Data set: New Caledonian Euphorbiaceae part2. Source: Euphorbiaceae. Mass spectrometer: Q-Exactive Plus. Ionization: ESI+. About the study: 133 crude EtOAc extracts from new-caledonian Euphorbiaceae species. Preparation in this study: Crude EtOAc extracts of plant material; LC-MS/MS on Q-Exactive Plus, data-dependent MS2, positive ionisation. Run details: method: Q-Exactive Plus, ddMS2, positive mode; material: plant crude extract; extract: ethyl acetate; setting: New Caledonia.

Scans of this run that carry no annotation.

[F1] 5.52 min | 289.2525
over 50% at m/z 289.2522, 179.1429, 161.1323, 147.1167, 121.1013, 109.1014, 107.0858, 95.0859, 69.0705.
15 to 50% at m/z 271.2419, 123.1169, 119.0856, 111.0806, 81.0704.

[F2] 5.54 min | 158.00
over 50% at m/z 125.0025, 115.9642, 106.9922.
15 to 50% at m/z 117.9596, 97.0079, 78.9975, 74.9380.
4 to 15% at m/z 133.9746, 128.9507, 116.9732, 102.0916, 92.9485, 76.9334, 55.9351.

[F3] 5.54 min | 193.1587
over 50% at m/z 193.1585, 175.1480, 135.1168, 109.0650.
15 to 50% at m/z 133.1011, 123.1169, 119.0855, 109.1013, 107.0857, 95.0858, 95.0494, 93.0703, 71.0497, 69.0705.

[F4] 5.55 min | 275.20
over 50% at m/z 275.2003, 149.0961, 147.1168, 133.1012, 119.0857, 107.0858, 105.0702, 93.0702, 91.0546, 81.0703, 79.0548.
15 to 50% at m/z 145.1012, 109.1014, 67.0549.

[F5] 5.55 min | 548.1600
over 50% at m/z 488.1415, 487.1384, 471.1073.
15 to 50% at m/z 472.1125, 458.0937, 457.0912, 429.0945.
4 to 15% at m/z 486.1287, 473.1182, 455.1112, 444.1270, 443.0753, 430.1053, 63.9681.

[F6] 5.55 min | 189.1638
over 50% at m/z 189.1637.
15 to 50% at m/z 147.1168, 133.1012, 119.0857, 105.0702, 95.0859.
4 to 15% at m/z 175.1481, 161.1324, 107.0858, 81.0705, 69.0705.
up to 4% at m/z 145.1007, 121.1013, 109.1011.

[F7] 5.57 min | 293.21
over 50% at m/z 191.1432, 151.1120, 149.0967, 137.0964, 107.0859, 105.0703, 97.0652, 95.0861, 93.0706, 85.0654, 81.0705, 79.0549, 67.0550, 57.0707.

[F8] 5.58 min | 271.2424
over 50% at m/z 271.2427, 215.1800.
15 to 50% at m/z 201.1643, 187.1484, 175.1486, 173.1328, 163.1488, 161.1328, 159.1172, 121.1017, 119.0860, 109.1018, 107.0862, 95.0862.

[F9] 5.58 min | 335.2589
over 50% at m/z 95.0862, 81.0706, 67.0550.
15 to 50% at m/z 123.1173, 121.1017, 109.1018, 107.0860, 93.0705, 57.0344.
4 to 15% at m/z 137.1330, 135.1174, 83.0862, 79.0551, 69.0708.

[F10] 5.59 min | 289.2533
over 50% at m/z 271.2428, 179.1438, 161.1331, 147.1174, 121.1018, 109.1019, 107.0863, 95.0863, 81.0707, 69.0708.
15 to 50% at m/z 177.1281, 135.1175, 123.1175, 119.0863.

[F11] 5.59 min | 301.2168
over 50% at m/z 259.2067.
15 to 50% at m/z 301.2173, 283.2072, 241.1954, 135.1175, 107.0863.
4 to 15% at m/z 227.1438, 203.1444, 189.1279, 177.1280, 175.1123, 163.1124, 121.1021, 95.0864.

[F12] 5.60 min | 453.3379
over 50% at m/z 201.1646, 189.1642, 187.1487, 175.1487, 161.1332, 137.0600, 135.1174, 133.1016, 121.1017, 119.0861, 109.1018, 107.0861, 95.0862, 81.0706.
